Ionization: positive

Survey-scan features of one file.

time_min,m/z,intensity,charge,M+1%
0.55,139.966,1.7e1,-,-
0.55,201.000,1.1e1,-,-
0.57,186.958,2.5e1,-,-
0.57,155.001,2.2e1,-,-
0.59,118.944,1.7e1,-,-
0.61,128.952,3.3e1,-,-
0.62,102.090,2.5e1,-,-
0.62,107.954,9.1e0,-,-
0.67,129.139,1.1e1,-,-
0.69,151.944,9.1e0,-,-
0.70,443.872,4.5e1,-,-
0.70,133.000,3.6e1,-,-
0.70,704.782,2.4e1,-,-
0.71,117.946,5.0e1,-,-
0.71,123.041,4.9e1,-,-
0.71,557.854,4.8e1,-,-
0.71,526.897,4.8e1,-,-
0.71,674.816,4.4e1,-,-
0.71,524.894,4.3e1,-,-
0.71,330.849,3.6e1,-,-
0.71,105.004,3.6e1,-,-
0.71,583.889,1.7e1,-,-
0.71,329.892,1.6e1,-,-
0.71,149.957,1.3e1,-,-
0.72,244.015,4.5e1,-,-
0.72,131.037,3.7e1,-,-
0.72,556.860,3.3e1,-,-
0.72,446.827,3.3e1,-,-
0.72,529.858,2.8e1,-,-
0.72,586.793,2.6e1,-,-
0.72,222.912,2.1e1,-,-
0.72,757.803,1.9e1,-,-
0.72,512.807,1.8e1,-,-
0.72,110.263,1.5e1,-,-
0.72,560.816,1.2e1,-,-
0.73,127.023,4.1e1,-,-
0.73,115.988,2.7e1,-,-
0.74,300.898,4.7e1,-,-
0.78,510.777,5.1e1,-,-
0.85,223.974,4.2e1,-,-
0.85,120.066,3.8e1,-,-
0.85,521.906,2.1e1,-,-
0.86,177.064,3.8e1,-,-
0.87,203.049,3.9e1,-,-
0.87,220.031,2.2e1,-,-
0.92,427.083,2.9e1,-,-
0.93,696.213,5.0e1,-,-
0.93,558.081,5.0e1,-,-
0.93,708.211,3.2e1,-,-
0.93,115.036,2.9e1,-,-
0.93,204.086,2.4e1,-,-
0.93,189.039,1.9e1,-,-
0.94,448.165,4.4e1,-,-
0.94,120.064,1.8e1,-,-
0.95,1067.295,5.0e1,-,-
0.95,174.074,4.6e1,-,-
0.95,133.060,4.0e1,-,-
0.95,414.049,3.4e1,-,-
0.95,322.083,3.3e1,-,-
0.96,1543.351,5.4e1,-,-
0.96,1202.229,3.1e1,-,-
0.96,531.054,2.8e1,-,-
0.96,776.108,5.0e1,-,-
0.96,1141.236,3.8e1,-,-
0.96,397.038,2.8e1,-,-
0.96,362.998,2.3e1,-,-
0.97,247.043,5.1e1,-,-
0.97,499.110,4.7e1,-,-
0.99,455.003,4.0e1,-,-
0.99,324.021,1.5e1,-,-
0.99,141.960,1.3e1,-,-
0.99,105.109,1.3e1,-,-
1.00,537.073,2.0e1,-,-
1.01,554.953,3.0e1,-,-
1.01,519.001,2.9e1,-,-
1.01,219.025,2.0e1,-,-
1.01,275.990,4.3e1,-,-
1.01,494.027,1.7e1,-,-
1.01,304.153,8.1e0,-,-
1.02,102.091,1.5e1,-,-
1.03,293.053,3.0e1,-,-
1.03,613.154,1.4e1,-,-
1.03,120.064,7.4e0,-,-
1.04,489.198,2.1e1,-,-
1.05,433.008,2.5e1,-,-
1.05,138.052,7.8e0,-,-
1.06,174.887,2.5e1,-,-
1.07,210.944,2.7e1,-,-
1.07,291.015,1.2e1,-,-
1.08,130.051,5.1e1,-,-
1.08,230.988,2.3e1,-,-
1.08,128.949,1.1e1,-,-
1.09,143.035,1.4e1,-,-
1.10,169.012,4.7e1,-,-
1.10,177.958,1.1e1,-,-
1.11,130.968,8.1e0,-,-
1.12,205.950,3.0e1,-,-
1.12,143.031,2.0e1,-,-
1.12,219.020,1.3e1,-,-
1.12,130.048,4.8e1,-,-
1.13,322.970,4.5e1,-,-
1.13,543.133,2.9e1,-,-
1.13,324.978,2.3e1,-,-
1.13,141.018,1.1e1,-,-
1.14,321.959,3.4e1,-,-
1.14,157.009,2.7e1,-,-
1.14,125.022,1.2e1,-,-
1.14,392.970,1.1e1,-,-
1.14,104.068,9.3e0,-,-
1.15,231.973,2.0e1,-,-
1.15,159.945,1.0e1,-,-
1.16,147.076,2.5e1,-,-
1.16,130.964,8.1e0,-,-
1.17,227.012,1.3e1,-,-
1.18,393.992,1.6e1,-,-
1.18,397.032,1.3e1,-,-
1.18,102.053,1.1e1,-,-
1.18,139.039,1.1e1,-,-
1.18,384.049,8.0e0,-,-
1.19,362.998,3.6e1,-,-
1.19,113.963,2.5e1,-,-
1.19,115.042,1.6e1,-,-
1.20,157.017,2.0e1,-,-
1.21,383.072,4.8e1,-,-
1.21,141.014,1.7e1,-,-
1.22,202.949,8.7e0,-,-
1.23,382.076,5.4e1,-,-
1.25,205.947,9.0e0,-,-
1.26,306.003,1.5e1,-,-
1.27,277.102,3.9e1,-,-
1.27,396.036,3.0e1,-,-
1.29,145.047,1.0e1,-,-
1.30,275.993,3.2e1,-,-
1.30,127.043,1.7e1,-,-
1.30,101.023,1.4e1,-,-
1.31,136.063,4.2e1,-,-
1.31,217.950,1.5e1,-,-
1.31,101.019,1.5e1,-,-
1.32,136.058,4.2e1,-,-
1.32,112.052,2.0e1,-,-
1.34,158.964,2.2e1,-,-
1.34,115.039,1.6e1,-,-
1.34,261.058,1.1e1,-,-
1.34,130.969,2.2e1,-,-
1.34,141.028,7.4e0,-,-
1.36,117.934,8.1e0,-,-
1.37,128.951,2.5e1,-,-
1.37,230.996,1.9e1,-,-
1.38,127.037,1.6e1,-,-
1.39,113.017,8.9e0,-,-
1.40,102.090,2.2e1,-,-
1.40,130.046,2.3e1,-,-
1.40,130.970,1.5e1,-,-
1.40,314.965,1.1e1,-,-
1.41,437.967,2.9e1,-,-
1.41,116.069,8.1e0,-,-
1.42,128.949,1.7e1,-,-
1.42,420.957,1.4e1,-,-
1.42,291.955,1.2e1,-,-
1.43,277.034,2.8e1,-,-
1.43,152.058,1.7e1,-,-
1.44,308.089,1.8e1,-,-
1.44,114.976,9.6e0,-,-
1.45,130.054,1.5e1,-,-
1.45,394.996,1.1e1,-,-
1.46,104.105,3.2e1,-,-
1.46,462.981,2.8e1,-,-
1.46,461.973,2.2e1,-,-
1.47,230.988,3.2e1,-,-
1.47,114.970,8.1e0,-,-
1.47,203.046,8.1e0,-,-
1.48,143.035,5.2e1,-,-
1.48,125.024,4.0e1,1,15
1.48,102.094,2.1e1,-,-
1.48,307.080,1.5e1,-,-
1.49,187.022,1.8e1,-,-
1.50,405.979,4.8e1,-,-
1.50,227.017,3.9e1,-,-
1.50,104.108,2.1e1,-,-
1.50,452.986,2.0e1,-,-
1.50,148.065,1.6e1,-,-
1.50,431.946,1.2e1,-,-
1.51,141.016,5.2e1,-,-
1.51,442.982,2.0e1,-,-
1.51,263.954,2.8e1,-,-
1.51,155.000,9.1e0,-,-
1.52,201.956,2.8e1,-,-
1.53,381.074,3.8e1,-,-
1.54,263.961,3.7e1,-,-
1.54,147.029,3.1e1,-,-
1.54,175.020,2.7e1,-,-
1.54,102.052,9.1e0,-,-
1.54,187.108,7.4e0,-,-
1.55,215.014,3.5e1,-,-
1.55,427.012,1.3e1,-,-
1.56,111.009,5.3e1,-,-
1.56,291.955,3.2e1,-,-
1.56,409.022,2.6e1,-,-
1.56,111.005,4.9e1,-,-
1.57,130.011,7.5e0,-,-
1.58,130.970,1.5e1,-,-
1.58,115.036,1.1e1,-,-
1.59,202.950,8.2e0,-,-
1.60,113.967,3.3e1,-,-
1.60,229.159,2.7e1,-,-
1.61,406.140,1.7e1,-,-
1.62,158.961,2.8e1,-,-
1.62,102.091,2.7e1,-,-
1.62,117.933,1.4e1,-,-
1.62,263.002,1.1e1,-,-
1.63,259.963,1.0e1,-,-
1.64,338.094,1.4e1,-,-
1.66,213.962,1.3e1,-,-
1.67,228.967,3.3e1,-,-
1.67,135.946,8.1e0,-,-
1.67,158.958,4.0e1,-,-
1.67,337.586,1.7e1,-,-
1.67,673.178,1.2e1,-,-
1.69,348.070,2.3e1,-,-
1.70,128.952,2.6e1,-,-
1.70,143.965,1.5e1,-,-
1.72,246.143,1.1e1,-,-
1.73,155.003,1.7e1,-,-
1.73,381.078,1.2e1,-,-
1.73,117.935,1.2e1,-,-
1.73,143.034,1.0e1,-,-
1.74,170.077,2.2e1,-,-
1.76,115.963,8.1e0,-,-
1.78,166.059,3.7e1,-,-
1.78,129.014,8.1e0,-,-
1.78,152.057,1.1e1,-,-
1.79,121.064,3.2e1,-,-
1.82,117.931,8.1e0,-,-
1.83,158.958,4.3e1,-,-
1.83,130.967,2.9e1,-,-
1.83,186.957,1.6e1,-,-
1.83,140.964,8.1e0,-,-
1.83,337.088,8.1e0,-,-
1.86,524.207,2.1e1,-,-
1.86,217.103,8.9e0,-,-
1.87,666.074,3.1e1,-,-
1.87,102.092,1.7e1,-,-
1.87,350.030,1.4e1,-,-
1.88,119.048,4.1e1,-,-
1.88,241.156,3.6e1,-,-
1.88,471.034,2.0e1,-,-
1.88,387.945,1.2e1,-,-
1.89,152.056,5.3e1,-,-
1.89,538.127,2.6e1,-,-
1.89,298.564,2.1e1,-,-
1.89,667.067,1.9e1,-,-
1.89,275.561,1.8e1,-,-
1.89,230.977,1.2e1,-,-
1.89,287.975,1.1e1,-,-
1.89,217.956,2.9e1,-,-
1.89,328.154,1.6e1,-,-
1.91,113.963,5.1e1,-,-
1.91,247.127,3.1e1,-,-
1.92,107.069,8.4e0,-,-
1.93,169.008,3.3e1,-,-
1.96,133.103,4.3e1,-,-
1.96,112.960,1.0e1,-,-
1.97,185.946,9.1e0,-,-
2.00,158.962,4.6e1,-,-
2.01,128.954,3.1e1,-,-
2.01,307.081,2.1e1,-,-
2.02,127.040,9.1e0,-,-
2.04,116.068,2.3e1,-,-
2.04,193.129,1.7e1,-,-
2.05,288.203,2.8e1,-,-
2.05,139.960,9.1e0,-,-
2.06,253.124,1.3e1,-,-
2.06,186.077,1.2e1,-,-
2.07,137.045,9.1e0,-,-
2.07,348.061,7.8e0,-,-
2.09,130.967,3.4e1,-,-
2.09,143.117,1.2e1,-,-
2.10,185.947,8.1e0,-,-
2.11,102.091,2.4e1,-,-
2.11,112.952,1.2e1,-,-
2.11,116.071,8.1e0,-,-
2.11,115.966,1.0e1,-,-
2.14,155.003,1.5e1,-,-
2.14,145.930,1.4e1,-,-
2.14,114.968,1.2e1,-,-
2.15,158.004,8.5e0,-,-
2.15,130.049,8.1e0,-,-
2.16,340.025,1.0e1,-,-
2.17,123.045,2.2e1,-,-
2.21,568.130,3.5e1,-,-
2.22,117.937,9.1e0,-,-
2.22,145.925,1.0e1,-,-
2.24,111.020,1.4e1,-,-
2.24,100.509,8.1e0,-,-
2.25,130.968,4.1e1,-,-
2.27,296.124,2.1e1,-,-
2.27,203.137,4.6e1,-,-
2.27,102.093,2.7e1,-,-
2.29,166.077,1.5e1,-,-
2.30,141.050,1.0e1,-,-
2.33,114.968,1.5e1,-,-
2.33,111.018,1.5e1,-,-
2.33,389.206,1.2e1,-,-
2.33,388.221,1.5e1,-,-
2.34,154.996,2.4e1,-,-
2.35,185.946,1.0e1,-,-
2.35,117.936,9.9e0,-,-
2.36,117.959,1.0e1,-,-
2.38,304.146,1.0e1,-,-
2.38,111.984,9.1e0,-,-
2.38,215.135,1.7e1,-,-
2.38,185.984,1.1e1,-,-
2.38,120.080,1.0e1,-,-
2.39,217.154,4.1e1,-,-
2.41,111.016,1.9e1,-,-
2.41,115.964,1.3e1,-,-
2.42,114.971,1.7e1,-,-
2.42,111.021,1.7e1,-,-
2.42,201.016,1.2e1,-,-
2.43,158.005,1.6e1,-,-
2.44,142.961,1.3e1,-,-
2.45,389.198,1.0e1,-,-
2.46,179.050,1.2e1,-,-
2.48,199.142,1.0e1,-,-
2.49,128.952,5.1e1,-,-
2.49,186.954,2.7e1,-,-
2.49,100.508,1.2e1,-,-
2.49,157.997,8.6e0,-,-
2.50,116.071,8.3e0,-,-
2.50,112.019,7.3e0,-,-
2.51,154.998,2.7e1,-,-
2.51,185.986,1.0e1,-,-
2.55,745.377,1.2e1,-,-
2.55,115.965,1.1e1,-,-
2.55,103.055,3.5e1,-,-
2.56,452.166,2.1e1,-,-
2.56,107.045,1.5e1,-,-
2.57,145.928,1.6e1,-,-
2.57,188.042,1.4e1,-,-
2.57,110.018,8.1e0,-,-
2.60,186.956,2.8e1,-,-
2.60,338.096,2.3e1,-,-
2.60,348.168,1.5e1,-,-
2.60,434.157,4.6e1,-,-
2.60,158.002,1.5e1,-,-
2.61,434.163,3.3e1,-,-
2.62,111.978,9.1e0,-,-
2.64,385.106,2.4e1,-,-
2.64,169.046,1.9e1,-,-
2.65,308.087,3.5e1,-,-
2.66,249.127,2.5e1,-,-
2.66,382.155,1.4e1,-,-
2.66,157.128,9.9e0,-,-
2.66,261.043,2.8e1,-,-
2.68,433.196,1.8e1,-,-
2.69,112.018,9.1e0,-,-
2.70,422.157,3.8e1,-,-
2.71,145.918,8.5e0,-,-
2.71,143.958,1.2e1,-,-
2.73,173.124,2.5e1,-,-
2.73,185.986,1.2e1,-,-
2.74,279.134,2.7e1,-,-
2.74,107.072,7.5e0,-,-
2.76,360.214,1.0e1,-,-
2.77,139.023,1.0e1,-,-
2.77,139.958,8.1e0,-,-
2.77,117.934,9.1e0,-,-
2.78,130.966,4.8e1,-,-
2.78,111.021,2.7e1,-,-
2.78,243.135,2.5e1,-,-
2.80,155.003,2.4e1,-,-
2.81,143.960,1.4e1,-,-
2.81,120.078,9.1e0,-,-
2.84,111.017,2.6e1,-,-
2.85,132.106,2.2e1,-,-
2.86,102.089,3.0e1,-,-
2.86,414.021,1.0e1,-,-
2.88,189.119,3.3e1,-,-
2.88,186.954,3.0e1,-,-
2.88,156.962,7.9e0,-,-
2.90,111.972,1.4e1,-,-
2.91,344.180,7.9e0,-,-
2.91,117.959,7.2e0,-,-
2.92,112.014,1.3e1,-,-
2.92,142.962,1.0e1,-,-
2.93,319.132,4.5e1,-,-
2.93,314.186,1.6e1,-,-
2.93,261.137,1.6e1,-,-
2.94,229.155,2.6e1,-,-
2.94,158.001,1.4e1,-,-
2.94,142.958,8.1e0,-,-
2.97,115.961,1.6e1,-,-
2.97,143.962,9.6e0,-,-
3.00,111.986,1.1e1,-,-
3.01,128.952,5.4e1,-,-
3.02,185.983,9.1e0,-,-
3.03,100.506,1.2e1,-,-
3.03,114.969,1.2e1,-,-
3.03,533.252,9.1e0,-,-
3.04,154.969,8.1e0,-,-
